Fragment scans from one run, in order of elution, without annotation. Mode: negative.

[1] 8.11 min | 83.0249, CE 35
83.0245/100; 67.2918/77; 55.3173/75; 52.9504/72; 77.6009/70; 58.2163/67; 69.4874/64; 69.4899/59; 69.0768/58

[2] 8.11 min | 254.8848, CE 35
59.0135/100; 116.9720/4; 149.9985/4; 156.9903/3; 149.9793/3; 135.0461/3; 82.0051/3; 111.1026/3; 75.1003/3; 65.9674/2

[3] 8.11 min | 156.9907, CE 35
59.0135/100

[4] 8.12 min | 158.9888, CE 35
59.0135/100; 61.0176/5; 60.0168/3; 67.9007/1; 51.0101/1

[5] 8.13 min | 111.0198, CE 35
111.0195/100; 107.4053/43; 59.7594/42; 86.1447/41; 68.0646/40

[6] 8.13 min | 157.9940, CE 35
59.0135/100; 60.0169/27; 51.0758/2; 122.1371/1; 72.9686/1

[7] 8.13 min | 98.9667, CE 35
59.0135/100; 60.9926/62; 65.9633/17; 60.9407/16; 62.8837/16; 64.9111/15; 96.0133/14

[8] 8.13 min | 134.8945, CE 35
134.8941/100; 99.9253/64; 107.0357/50; 59.0134/48; 78.9587/25; 64.9378/23; 81.9133/22; 79.0253/21

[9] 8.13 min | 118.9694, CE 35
59.0135/100

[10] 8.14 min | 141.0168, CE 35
59.0135/100

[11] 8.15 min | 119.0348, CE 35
59.0135/100

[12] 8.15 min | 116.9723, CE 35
59.0133/100; 99.9253/67; 73.0290/47; 113.0572/32

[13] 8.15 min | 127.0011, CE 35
59.0135/100; 51.5122/5; 57.6241/5; 107.4136/5; 89.3106/5; 61.8377/5; 89.4449/5; 84.3192/4; 75.1132/4; 55.7665/4

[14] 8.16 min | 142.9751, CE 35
59.0135/100; 60.0168/4; 61.0176/3; 99.0058/3; 80.9164/2

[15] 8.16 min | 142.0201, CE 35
59.0135/100; 60.0168/25; 63.0598/2; 56.9649/2; 53.0372/2

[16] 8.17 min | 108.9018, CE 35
57.8084/100; 69.9535/98; 101.0101/93; 94.3341/91; 61.6533/82

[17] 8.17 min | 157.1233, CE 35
59.0135/100

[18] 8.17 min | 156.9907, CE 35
59.0135/100

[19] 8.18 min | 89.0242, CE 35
83.6626/100; 62.9988/97; 52.6055/90; 61.8097/89; 59.5570/85

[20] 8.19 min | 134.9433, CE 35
59.0133/100; 99.9253/81; 104.9009/55; 75.9385/54; 128.0577/52

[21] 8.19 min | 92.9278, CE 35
65.0140/100; 59.0134/34; 81.1316/34; 58.2857/33; 79.7461/32; 71.9389/32; 56.6101/28

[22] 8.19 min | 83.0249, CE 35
83.0246/100; 74.6272/59; 76.0830/51; 55.0268/50; 57.1971/45

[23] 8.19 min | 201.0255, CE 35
59.0135/100; 114.8860/20; 78.0503/19; 166.0841/19; 132.9313/19

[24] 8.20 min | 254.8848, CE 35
59.0135/100; 149.9980/4; 116.9720/4; 150.0045/4; 122.8516/3; 187.1070/3; 75.9506/3; 134.1721/3; 153.1102/3; 157.9831/3

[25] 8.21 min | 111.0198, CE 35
111.0194/100; 73.7758/34; 76.6094/33; 100.9911/32; 72.0333/30; 88.6317/29; 55.3737/28; 100.8409/28; 88.5283/27; 108.5045/27

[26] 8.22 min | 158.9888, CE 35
59.0135/100; 60.0167/4; 61.0176/4; 75.9075/1; 92.8853/1

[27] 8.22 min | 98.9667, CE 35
59.0135/100; 60.9926/68; 56.1023/23; 71.3130/21; 77.4496/20; 72.7260/20; 91.3299/20; 53.2918/20; 74.6672/19; 88.4309/18

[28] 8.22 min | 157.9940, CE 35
59.0135/100; 60.0168/29; 63.0346/1; 78.8852/1

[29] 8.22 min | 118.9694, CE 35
59.0135/100

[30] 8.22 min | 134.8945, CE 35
134.8943/100; 99.9252/35; 59.0133/28; 92.0249/22; 93.9213/19; 54.0328/17

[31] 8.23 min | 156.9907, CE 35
59.0135/100

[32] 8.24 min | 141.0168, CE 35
59.0135/100

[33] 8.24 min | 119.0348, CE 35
59.0135/100

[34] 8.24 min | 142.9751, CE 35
59.0135/100; 60.0167/5; 80.9164/4; 99.0059/2; 61.0175/2; 117.9671/2; 102.9146/2

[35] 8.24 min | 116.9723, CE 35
59.0133/100; 99.9255/66; 73.0290/29; 75.0084/28

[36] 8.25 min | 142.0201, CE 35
59.0135/100; 60.0168/24; 50.0314/3; 128.0713/3; 132.8915/3; 97.8898/2

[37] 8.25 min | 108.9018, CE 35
69.6499/100; 79.8280/87; 56.4942/75; 79.7859/68

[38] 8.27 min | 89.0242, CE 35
89.0239/100; 62.0060/35

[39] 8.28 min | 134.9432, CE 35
59.0134/100; 99.9251/43; 82.0226/41; 97.0434/36; 112.1383/34

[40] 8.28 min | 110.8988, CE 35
64.9266/100; 89.9009/93; 66.4700/92; 56.7691/89; 53.2041/85; 52.3991/84

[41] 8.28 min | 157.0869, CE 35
59.0135/100

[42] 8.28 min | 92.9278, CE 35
65.0141/100; 65.9978/61; 59.0135/43; 50.8976/42

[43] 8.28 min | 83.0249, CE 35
83.0245/100; 54.8558/48; 52.3780/46; 74.7029/45; 58.3512/45; 68.3528/43; 67.3738/43; 76.2081/42; 53.6576/40

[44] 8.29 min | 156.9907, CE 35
59.0135/100

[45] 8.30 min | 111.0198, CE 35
111.0194/100; 81.1167/42; 66.9710/35; 56.0711/34

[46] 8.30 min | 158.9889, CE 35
59.0135/100; 61.0176/5; 60.0168/2; 60.9928/2; 77.9017/1; 51.0506/1; 137.8639/1

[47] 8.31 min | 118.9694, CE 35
59.0135/100

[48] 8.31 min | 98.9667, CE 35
60.9928/100; 59.0133/76; 52.4367/20; 78.8555/20; 88.4356/20; 68.0365/19; 62.7803/18; 96.8405/18; 77.1431/17

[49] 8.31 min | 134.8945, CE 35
134.8941/100; 99.9252/55; 59.0135/32; 92.0249/31; 107.0355/27; 95.1288/24

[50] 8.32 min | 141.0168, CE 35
59.0135/100

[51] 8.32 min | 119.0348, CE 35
59.0135/100

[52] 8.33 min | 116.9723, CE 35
59.0134/100; 99.9253/71; 92.9899/41; 112.1076/40; 73.0290/40

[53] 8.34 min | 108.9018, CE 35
83.5199/100; 95.8676/97; 91.9763/96; 58.7083/84; 50.0249/82

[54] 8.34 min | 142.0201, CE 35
59.0135/100; 60.0169/23; 105.9836/3; 55.8919/2

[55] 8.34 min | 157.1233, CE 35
59.0135/100

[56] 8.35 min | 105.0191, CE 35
59.0135/100

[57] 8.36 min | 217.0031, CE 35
59.0135/100; 174.9919/25; 97.0184/10; 102.0170/10

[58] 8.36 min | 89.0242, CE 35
89.0240/100; 59.1542/49; 76.5474/49; 82.4923/47; 50.8192/38

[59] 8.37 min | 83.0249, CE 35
83.0245/100; 60.3558/81; 58.7247/74; 55.2937/67; 69.4811/65; 70.7781/62

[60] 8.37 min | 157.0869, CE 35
59.0135/100

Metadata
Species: Vibrio cholerae
Instrument: Thermo Fusion Orbitrap
Sample: strain: N16961 background; method: hilic neg; material: bacterial cells
Data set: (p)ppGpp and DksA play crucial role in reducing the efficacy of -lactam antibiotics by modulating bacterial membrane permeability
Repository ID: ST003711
